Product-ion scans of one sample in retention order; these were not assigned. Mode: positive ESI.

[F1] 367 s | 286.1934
[175.0649, 100]
[186.0540, 88]
[146.0633, 64]
[188.0697, 48]
[176.0697, 36]
[258.2251, 26]
[205.2183, 24]
[229.2025, 22]
[174.0683, 21]
[156.0594, 20]
[95.0513, 19]
[200.0751, 18]
[187.0677, 17]
[190.0874, 17]
[257.1916, 15]
[284.2188, 15]
[147.0679, 14]
[158.0564, 14]
[201.0916, 14]
[198.0876, 13]
[284.3029, 13]
[89.0412, 12]

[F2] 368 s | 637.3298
[581.2460, 100]
[525.1808, 60]
[337.0262, 58]
[582.2374, 40]
[393.0818, 40]
[147.1181, 22]
[189.1658, 19]
[523.1396, 19]
[526.1801, 18]
[410.1796, 17]
[184.1414, 15]
[584.4802, 15]
[141.0703, 14]
[305.2025, 12]
[295.0988, 12]
[254.9827, 11]
[338.0370, 10]
[253.2205, 10]
[437.1764, 10]
[332.9771, 10]
[414.1522, 10]
[634.4615, 10]

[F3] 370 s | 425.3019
[188.0279, 100]
[202.1089, 83]
[403.2640, 83]
[145.0497, 80]
[199.1207, 80]
[291.0071, 80]
[167.1504, 71]
[289.0056, 69]
[292.0192, 69]
[385.2682, 69]

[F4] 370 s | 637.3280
[581.2428, 100]
[337.0250, 64]
[393.0850, 54]
[525.1866, 32]
[582.2540, 28]
[239.0474, 21]
[526.1870, 20]
[338.0265, 16]
[528.9873, 14]
[162.1290, 12]
[83.0471, 12]
[148.1210, 12]
[259.2401, 11]
[469.1204, 11]
[227.0365, 10]
[388.2013, 10]
[163.0213, 9]
[584.2338, 9]
[147.1264, 8]
[362.2887, 8]
[181.0237, 8]
[241.0669, 8]

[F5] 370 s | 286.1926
[186.0559, 100]
[175.0609, 37]
[188.0748, 35]
[174.0572, 19]
[146.0648, 17]
[284.3370, 17]
[176.0755, 15]
[147.0732, 13]
[202.0907, 13]
[172.0894, 12]
[148.0667, 11]
[115.0445, 11]
[134.0661, 10]
[83.0878, 10]
[215.1060, 9]

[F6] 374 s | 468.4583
[368.3499, 100]
[311.2917, 65]
[369.3530, 17]
[102.0933, 12]
[313.3062, 10]
[328.3141, 6]
[302.1922, 6]
[320.8766, 6]
[85.0983, 5]
[367.9885, 5]
[466.2714, 5]
[370.3889, 4]

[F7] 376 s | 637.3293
[581.2442, 100]
[337.0237, 69]
[393.0864, 44]
[525.1799, 38]
[582.2480, 28]
[147.1177, 14]
[469.1144, 14]
[526.1848, 8]
[583.2458, 8]
[239.0497, 7]
[151.0130, 7]
[240.0488, 6]
[584.2474, 6]
[338.0266, 5]
[163.0230, 5]
[395.0760, 5]
[541.0917, 4]

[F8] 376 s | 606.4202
[437.2300, 100]
[381.2753, 74]
[407.1904, 74]
[428.2141, 71]
[325.2188, 68]
[551.2956, 68]
[265.1748, 62]
[563.1668, 59]
[603.3375, 59]

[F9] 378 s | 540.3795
[286.1718, 100]
[166.0972, 95]
[186.0839, 63]
[149.1312, 58]
[538.3851, 56]
[480.3321, 53]
[349.1497, 46]
[239.0917, 44]
[265.2784, 44]
[537.8958, 33]

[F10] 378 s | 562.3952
[181.1620, 100]
[125.0996, 47]
[547.2620, 47]
[191.1787, 43]
[203.1068, 43]
[288.0463, 43]
[261.1730, 39]
[163.1470, 36]
[177.1089, 36]
[281.1111, 36]
[360.1929, 36]
[199.1698, 31]
[209.1832, 30]
[551.3102, 30]
[300.1570, 28]
[519.2980, 28]
[416.2823, 27]
[559.3762, 19]

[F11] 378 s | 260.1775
[175.0637, 100]
[176.0671, 41]
[146.0571, 21]
[258.1888, 12]
[145.0574, 11]
[147.0679, 10]

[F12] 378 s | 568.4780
[368.3518, 100]
[369.3639, 20]
[102.0869, 18]
[311.3033, 17]
[568.4802, 13]
[314.2209, 11]
[354.3378, 10]
[473.4144, 9]
[222.1648, 8]
[239.1015, 8]
[286.2102, 7]
[322.3398, 7]
[123.1222, 7]
[312.2918, 7]
[539.3433, 7]
[328.3064, 6]

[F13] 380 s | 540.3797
[470.8513, 100]
[313.2042, 95]
[371.7881, 92]
[80.0541, 89]
[283.1769, 76]
[133.0934, 74]
[87.0495, 71]
[243.1292, 68]
[298.1060, 68]
[377.2278, 68]
[208.1332, 66]
[519.3644, 66]
[282.2231, 63]
[304.2228, 63]
[141.0701, 61]
[277.0961, 61]
[538.3805, 61]
[450.4283, 58]
[402.2271, 55]
[485.2328, 55]
[239.1011, 50]
[369.9101, 50]

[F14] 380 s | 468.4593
[311.2957, 100]
[368.3523, 70]
[328.3221, 30]
[312.2946, 16]
[369.3577, 15]
[329.3354, 15]
[196.0651, 10]
[295.1530, 9]
[394.3658, 9]
[267.2749, 9]
[191.1166, 8]
[151.1772, 7]
[102.0996, 6]
[370.3638, 6]
[153.1664, 6]
[184.1757, 5]
[412.3575, 5]
[157.0960, 5]
[369.2484, 5]
[413.3994, 5]
[450.3336, 5]

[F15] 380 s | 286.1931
[175.0641, 100]
[186.0571, 86]
[188.0697, 84]
[147.0676, 50]
[159.0674, 49]
[200.0682, 43]
[193.0778, 31]
[146.0645, 30]
[160.1141, 28]
[156.0830, 25]
[176.0667, 25]
[187.0541, 25]
[201.0741, 25]
[241.1951, 25]
[276.1314, 24]
[174.0559, 22]
[272.2122, 22]
[284.3025, 22]
[172.0807, 20]
[216.1070, 20]
[123.1253, 19]
[270.1901, 19]

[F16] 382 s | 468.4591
[368.3492, 100]
[311.3005, 93]
[328.3212, 40]
[102.0933, 37]
[312.2924, 34]
[369.3584, 22]
[465.3221, 13]
[385.1678, 10]
[135.1160, 10]
[176.1515, 10]
[313.2046, 10]
[329.3318, 9]
[354.3256, 8]
[184.1932, 7]
[259.2194, 7]
[327.1984, 7]
[370.3521, 7]
[466.5403, 7]
[223.0872, 6]
[260.1644, 6]
[370.0161, 4]

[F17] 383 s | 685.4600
[289.1722, 100]
[407.1899, 90]
[597.9630, 85]
[209.1831, 78]
[248.1644, 68]
[334.1993, 68]
[149.0610, 62]
[244.1443, 60]
[358.2839, 60]
[361.1005, 60]
[441.2504, 57]
[442.2283, 57]
[301.2006, 55]
[327.2791, 55]
[672.4369, 53]
[683.4731, 53]
[553.3471, 50]
[250.1867, 47]
[406.2001, 47]

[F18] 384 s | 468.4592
[368.3518, 100]
[311.2946, 65]
[369.3574, 35]
[328.3218, 28]
[312.3012, 19]
[329.3269, 9]
[177.1516, 8]
[80.9523, 7]
[130.1617, 6]
[370.3698, 6]
[371.7650, 6]
[239.1809, 5]
[292.2704, 5]
[354.3385, 5]
[241.1664, 5]
[102.0968, 4]
[355.2149, 4]
[405.3282, 4]
[85.0691, 4]
[267.2760, 4]
[387.2482, 4]

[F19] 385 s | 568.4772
[368.3543, 100]
[311.2940, 48]
[369.3548, 20]
[312.3018, 15]
[294.0628, 11]
[366.3307, 8]
[102.0978, 7]
[84.0844, 6]
[523.3594, 6]
[113.0843, 6]
[451.4453, 6]
[97.1007, 6]
[474.4144, 6]
[123.1188, 5]
[215.1345, 5]
[85.1044, 5]
[396.1922, 5]
[166.1715, 5]
[241.1367, 5]
[399.0519, 5]
[125.0998, 4]
[312.2249, 4]

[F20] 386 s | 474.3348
[362.1903, 100]
[250.0588, 29]
[306.1285, 25]
[418.2365, 21]
[472.3680, 21]
[471.3593, 18]
[363.1920, 16]
[419.2278, 13]
[157.0808, 12]
[364.2092, 12]
[141.0783, 11]
[217.1307, 11]
[205.0378, 10]
[174.0331, 10]
[390.1011, 10]
[314.2896, 9]
[437.2445, 9]
[249.1503, 8]
[286.1855, 7]
[432.2408, 7]
[307.1243, 5]

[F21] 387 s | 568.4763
[368.3558, 100]
[311.2997, 42]
[369.3574, 14]
[329.3245, 9]
[294.0560, 9]
[394.3589, 8]
[312.2973, 6]
[566.3491, 5]
[282.1067, 5]
[123.1146, 4]
[264.2732, 4]
[102.0937, 4]
[261.2563, 4]
[337.2253, 4]

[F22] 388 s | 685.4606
[363.1749, 100]
[373.1174, 97]
[479.7596, 97]
[321.8480, 89]
[123.1185, 81]
[202.9434, 81]
[270.1802, 81]
[683.4404, 81]
[464.1957, 78]
[196.7801, 75]
[286.1887, 72]
[374.1277, 69]
[148.1288, 64]
[477.2777, 64]
[306.1609, 58]
[306.2948, 58]
[362.2038, 58]
[405.3146, 58]
[416.2173, 56]
[435.3526, 56]
[537.4503, 56]
[682.3911, 56]

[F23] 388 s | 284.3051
[186.0580, 100]
[175.0650, 47]
[147.0700, 31]
[282.1660, 28]
[200.2044, 23]
[226.0973, 22]
[200.0862, 18]
[144.9039, 18]
[198.0942, 18]
[144.0841, 15]
[195.1740, 15]
[187.0678, 15]
[254.1536, 15]
[189.0782, 14]
[81.0783, 14]
[183.0705, 14]
[102.0869, 12]
[95.0887, 11]
[93.0733, 9]
[146.0648, 9]
[159.0918, 9]
[229.1929, 9]

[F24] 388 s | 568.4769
[368.3561, 100]
[311.2937, 36]
[369.3534, 35]
[294.0597, 27]
[102.0933, 22]
[247.2449, 18]
[354.3378, 16]
[284.2927, 16]
[328.3209, 15]
[312.3031, 12]
[295.0688, 11]
[236.1638, 10]
[93.0487, 10]
[469.2631, 10]
[286.3073, 10]
[540.7358, 10]
[66.0952, 8]
[123.1185, 8]
[135.1235, 8]
[163.1532, 8]
[230.0235, 8]
[268.1828, 8]

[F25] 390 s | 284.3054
[226.1001, 100]
[186.0547, 74]
[282.1637, 49]
[183.0707, 27]
[180.0770, 25]
[175.0640, 24]
[133.1012, 24]
[197.0755, 20]
[227.1010, 15]
[105.0426, 13]
[146.0696, 13]
[163.1160, 13]
[79.0538, 11]
[135.1236, 11]
[139.1241, 11]
[252.1141, 11]
[123.0833, 11]
[181.1697, 11]
[187.0505, 11]
[200.0844, 11]
[221.1023, 11]
[198.0968, 10]

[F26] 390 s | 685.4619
[552.3140, 100]
[212.0974, 77]
[581.3569, 75]
[97.1006, 73]
[497.3185, 67]
[431.4121, 65]
[285.3055, 63]
[513.3170, 60]
[402.1004, 44]
[506.2940, 44]
[681.5427, 44]
[260.1443, 42]
[496.2793, 42]
[538.1979, 40]

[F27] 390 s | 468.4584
[368.3520, 100]
[311.2983, 63]
[328.3206, 15]
[312.3076, 14]
[369.3548, 13]
[329.3215, 11]
[412.3695, 8]
[421.9982, 7]
[205.1104, 6]
[102.0923, 6]
[82.0743, 6]
[451.3636, 5]
[69.0712, 5]
[317.1657, 5]
[186.1015, 5]
[313.8033, 5]
[121.1043, 4]
[314.1079, 4]
[431.3592, 4]

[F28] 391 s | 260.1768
[175.0643, 100]
[187.0592, 41]
[131.0648, 28]
[146.0675, 24]
[159.0678, 22]
[118.0723, 19]
[190.0876, 17]
[176.0633, 17]
[147.0782, 15]
[186.0581, 15]
[105.0316, 14]

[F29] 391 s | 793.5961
[135.1236, 100]
[413.4136, 76]
[759.8489, 76]
[154.0991, 71]
[134.0921, 64]
[288.1981, 64]
[481.3109, 64]
[436.8039, 62]
[332.9775, 51]
[325.2649, 47]
[563.3637, 47]
[313.3180, 44]
[251.1862, 42]
[439.1916, 42]
[496.2335, 42]

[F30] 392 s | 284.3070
[226.1006, 100]
[282.1584, 96]
[186.0562, 86]
[175.0712, 40]
[227.0991, 36]
[95.0890, 30]
[146.0594, 27]
[266.1314, 26]
[159.0683, 24]
[188.0695, 23]
[119.0860, 21]
[149.1395, 21]
[238.0970, 20]
[241.2361, 20]
[109.0676, 18]
[135.0796, 18]
[201.0870, 18]
[265.2587, 18]
[132.0448, 17]
[197.1029, 17]
[200.0669, 17]
[240.1483, 17]

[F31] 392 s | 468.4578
[368.3489, 100]
[311.2907, 42]
[328.3200, 17]
[369.3579, 16]
[412.3884, 13]
[314.1035, 9]
[312.2989, 8]
[102.0937, 7]
[184.1681, 7]
[370.3660, 6]
[416.3229, 6]
[83.0881, 6]
[72.0479, 6]
[103.0944, 6]
[84.0845, 6]
[234.1804, 5]
[465.4342, 5]
[315.1067, 5]
[156.0202, 5]
[314.3012, 5]
[329.3307, 5]
[316.1231, 4]

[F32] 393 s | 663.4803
[661.4856, 100]
[551.3234, 86]
[495.2660, 66]
[439.2075, 44]
[607.3914, 32]
[496.2729, 25]
[552.3361, 24]
[381.2987, 19]
[440.2175, 18]
[383.1368, 14]
[497.2719, 12]
[384.1483, 10]
[327.0765, 9]
[270.1812, 9]
[609.4080, 9]
[365.2685, 8]
[663.4706, 8]
[333.9911, 8]
[553.3436, 8]
[290.0196, 7]
[285.2847, 7]
[386.2210, 7]

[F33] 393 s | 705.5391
[376.3194, 100]
[284.2951, 73]
[349.2463, 54]
[85.1046, 52]
[224.0985, 44]
[298.1848, 44]
[263.1349, 43]
[591.1894, 43]
[703.4199, 40]
[444.5253, 38]
[385.2321, 37]
[607.4012, 37]
[231.0792, 35]
[327.2230, 35]
[357.3209, 35]
[217.1120, 32]
[223.1358, 32]
[564.5308, 32]
[495.2690, 30]
[551.3346, 27]

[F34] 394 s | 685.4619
[89.0593, 100]
[496.2733, 47]
[439.1918, 43]
[682.6578, 37]
[385.2437, 33]
[554.3383, 33]
[229.1449, 31]
[423.2563, 29]
[440.2611, 29]
[682.9081, 29]
[683.2247, 29]
[258.1743, 28]
[342.2648, 27]
[330.9453, 25]
[375.2880, 25]
[533.3215, 23]
[540.4252, 23]
[311.2974, 20]

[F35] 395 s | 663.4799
[661.4848, 100]
[495.2638, 64]
[439.2031, 61]
[551.3256, 56]
[383.1435, 28]
[496.2691, 25]
[607.3864, 19]
[663.4835, 16]
[552.3229, 15]
[608.4038, 14]
[327.0791, 9]
[553.3307, 8]
[364.1843, 7]
[384.1492, 6]
[497.2684, 6]
[309.1351, 6]
[609.3964, 6]
[250.1368, 5]
[554.3533, 5]
[328.0760, 4]
[246.1308, 4]
[252.0558, 4]

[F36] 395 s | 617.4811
[257.2534, 100]
[519.2842, 94]
[353.1754, 84]
[385.2437, 84]
[411.3170, 84]
[360.1692, 75]
[239.1019, 69]
[97.1069, 66]
[368.4418, 66]
[274.2081, 63]

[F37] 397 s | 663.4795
[495.2667, 100]
[551.3253, 79]
[439.2082, 46]
[383.1454, 42]
[496.2648, 38]
[552.3312, 36]
[661.4891, 33]
[607.3925, 27]
[440.2086, 26]
[327.0806, 15]
[553.3348, 15]
[608.3986, 12]
[307.1096, 10]
[384.1426, 10]
[205.1376, 7]
[286.1671, 6]
[314.7295, 6]
[364.1837, 6]
[441.3846, 6]
[317.1654, 5]
[251.0648, 5]
[400.3254, 5]

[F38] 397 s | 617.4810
[375.1886, 100]
[249.1495, 79]
[317.2221, 68]
[255.0597, 63]
[261.1730, 53]
[614.3936, 53]
[131.0938, 50]

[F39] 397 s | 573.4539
[114.1098, 100]
[249.1495, 94]
[545.3997, 78]
[315.1933, 75]
[571.3641, 67]
[238.1170, 64]
[383.2690, 64]

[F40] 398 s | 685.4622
[552.3329, 100]
[676.3113, 94]
[496.2683, 90]
[442.4839, 88]
[609.4169, 84]
[529.8239, 82]
[497.2758, 78]
[314.2100, 71]
[553.3353, 71]
[306.9983, 65]
[683.3411, 61]
[665.4813, 53]
[683.8853, 53]
[223.1447, 49]
[385.2436, 49]
[551.3409, 49]
[681.6677, 49]
[250.1166, 47]
[288.1981, 47]
[441.2180, 47]
[674.0093, 45]
[608.3942, 43]

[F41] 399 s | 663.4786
[495.2639, 100]
[551.3274, 78]
[439.2002, 51]
[496.2646, 28]
[383.1374, 25]
[552.3298, 22]
[607.3943, 22]
[440.2070, 18]
[384.1530, 18]
[608.3922, 9]
[497.2670, 8]
[553.3430, 6]
[307.1008, 5]
[532.5416, 5]
[327.0819, 5]
[455.2584, 5]
[385.2436, 4]
[441.2072, 4]
[328.0920, 4]

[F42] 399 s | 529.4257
[201.1226, 100]
[175.0117, 84]
[527.3185, 70]
[133.0791, 67]
[281.1542, 65]
[300.9530, 51]
[421.2654, 51]

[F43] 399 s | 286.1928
[188.0716, 100]
[186.0608, 51]
[175.0649, 41]
[243.2393, 37]
[184.0811, 26]
[174.0433, 22]
[273.2074, 22]
[176.0673, 20]
[215.0970, 20]
[185.0770, 18]
[284.1654, 18]
[284.3143, 11]

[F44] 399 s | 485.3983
[107.9652, 100]
[431.0813, 74]
[439.3654, 71]
[483.4108, 71]
[368.0381, 68]
[297.1503, 65]
[347.2828, 65]
[373.1424, 65]
[481.2551, 65]
[371.1628, 62]
[390.3144, 56]
[466.4511, 56]

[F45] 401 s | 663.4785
[495.2655, 100]
[439.2041, 67]
[551.3295, 53]
[383.1394, 29]
[552.3351, 25]
[496.2696, 23]
[607.3946, 20]
[440.2078, 15]
[608.3949, 12]
[327.0724, 8]
[497.2693, 8]
[384.1454, 6]
[553.3387, 5]
[251.0552, 5]

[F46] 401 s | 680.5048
[495.2723, 100]
[551.3245, 95]
[439.2074, 91]
[607.3965, 50]
[496.2666, 47]
[440.2076, 26]
[608.3975, 20]
[552.3273, 17]
[384.1438, 13]
[663.4583, 12]
[664.4557, 12]
[637.3047, 12]
[383.1495, 12]
[329.2433, 8]
[349.1981, 8]
[538.4863, 8]
[251.0500, 7]
[583.3418, 7]
[387.3235, 7]
[433.1089, 7]
[363.1763, 6]
[434.5161, 6]

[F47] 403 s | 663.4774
[495.2658, 100]
[439.2006, 84]
[551.3280, 82]
[607.3914, 42]
[383.1389, 41]
[552.3346, 33]
[496.2680, 29]
[608.3903, 16]
[440.2042, 15]
[384.1420, 13]
[327.0788, 12]
[497.2679, 5]
[609.4155, 4]
[441.2150, 4]

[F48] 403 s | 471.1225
[172.1151, 100]
[173.1197, 15]
[116.0627, 13]
[149.1314, 11]
[429.3231, 10]
[362.1922, 9]
[287.0308, 8]
[311.2906, 8]
[286.0339, 7]
[468.4495, 7]
[288.0251, 6]

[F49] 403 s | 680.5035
[495.2581, 100]
[607.3887, 93]
[551.3269, 57]
[496.2657, 41]
[663.4518, 37]
[608.3983, 33]
[439.2042, 32]
[552.3407, 32]
[383.1484, 15]
[564.1509, 11]
[440.2113, 11]
[664.4517, 10]
[133.0865, 9]
[327.0723, 9]
[433.4933, 8]
[384.1311, 8]
[662.0165, 7]
[223.1829, 7]
[297.2603, 6]
[331.2701, 6]
[553.3718, 6]
[609.4122, 5]

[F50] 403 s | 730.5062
[686.4390, 100]
[685.4374, 36]
[687.4431, 35]
[688.4429, 6]

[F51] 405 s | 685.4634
[354.3024, 100]
[553.3298, 85]
[498.2805, 82]
[497.2745, 78]
[440.2052, 72]
[496.2579, 62]
[89.0594, 60]
[338.1736, 58]
[73.0303, 55]
[188.1069, 55]
[355.8037, 53]
[664.4626, 52]
[158.0887, 50]
[354.9026, 50]
[441.2171, 50]
[552.3412, 48]
[439.2264, 47]
[525.3442, 45]
[511.3986, 43]
[609.4075, 43]

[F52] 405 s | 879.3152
[471.1064, 100]
[473.1038, 38]
[172.1170, 23]
[472.1114, 18]
[474.1045, 7]
[128.1446, 5]

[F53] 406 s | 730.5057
[686.4408, 100]
[685.4366, 48]
[687.4434, 46]
[688.4467, 9]

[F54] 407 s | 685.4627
[552.3206, 100]
[496.2608, 72]
[609.3959, 72]
[664.4728, 50]
[551.3300, 49]
[536.0476, 45]
[144.0765, 36]
[666.7474, 35]
[504.2878, 34]
[642.9186, 34]
[267.1817, 32]
[553.3235, 32]
[297.2709, 29]
[285.9839, 28]
[608.4041, 28]
[377.2039, 26]

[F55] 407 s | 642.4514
[610.7339, 100]
[177.1089, 98]
[133.0864, 89]
[144.0765, 89]
[89.0592, 86]
[73.0302, 75]
[205.1924, 75]
[377.2039, 70]
[378.2073, 70]
[202.1270, 66]
[487.3142, 66]
[254.9784, 57]
[640.5390, 55]
[221.1306, 52]
[308.1606, 52]
[421.2389, 52]
[533.4093, 52]
[446.1783, 50]
[598.3846, 48]
[622.3823, 48]
[570.4354, 43]
[640.3455, 39]

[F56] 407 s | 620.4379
[387.2852, 100]
[577.3217, 84]
[545.4148, 82]
[435.2331, 80]
[133.0790, 59]
[410.1539, 59]
[199.0938, 57]
[617.1143, 57]
[618.4609, 57]
[513.4034, 52]
[177.1089, 48]
[421.2520, 45]

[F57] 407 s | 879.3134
[471.1040, 100]
[473.1012, 45]
[472.1081, 23]
[172.1176, 22]
[474.1074, 12]
[217.1042, 8]
[116.0555, 7]
[395.1646, 5]
[288.0310, 5]

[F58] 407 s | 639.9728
[89.0592, 100]
[166.0891, 68]
[188.1067, 60]
[311.3015, 55]
[471.4473, 55]
[631.7354, 48]
[283.2848, 45]
[287.1060, 37]
[529.3394, 37]
[445.3036, 35]
[637.3985, 28]

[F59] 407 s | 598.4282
[111.1203, 100]
[456.3739, 88]
[177.1683, 81]
[201.1134, 78]
[261.1320, 72]
[311.2790, 72]
[377.2039, 66]
[261.2556, 62]
[271.2604, 62]
[474.4969, 59]

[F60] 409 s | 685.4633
[384.1390, 100]
[495.2767, 81]
[354.3162, 64]
[479.0475, 64]
[552.3390, 64]
[150.0588, 57]
[496.2568, 50]
[553.3380, 45]
[620.4274, 45]

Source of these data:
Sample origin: Pseudomonas aeruginosa
Instrument: microTOF LC
Preparation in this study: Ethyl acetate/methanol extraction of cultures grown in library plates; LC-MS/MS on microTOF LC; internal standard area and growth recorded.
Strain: PA14
Genotype: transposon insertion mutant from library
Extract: ethyl acetate/methanol
Title: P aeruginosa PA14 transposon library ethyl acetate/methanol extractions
